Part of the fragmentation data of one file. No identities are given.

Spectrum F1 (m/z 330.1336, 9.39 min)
> 145.029, 50
> 177.055, 100
> 178.059, 13
> 312.124, 48
> 313.127, 10
> 330.133, 6
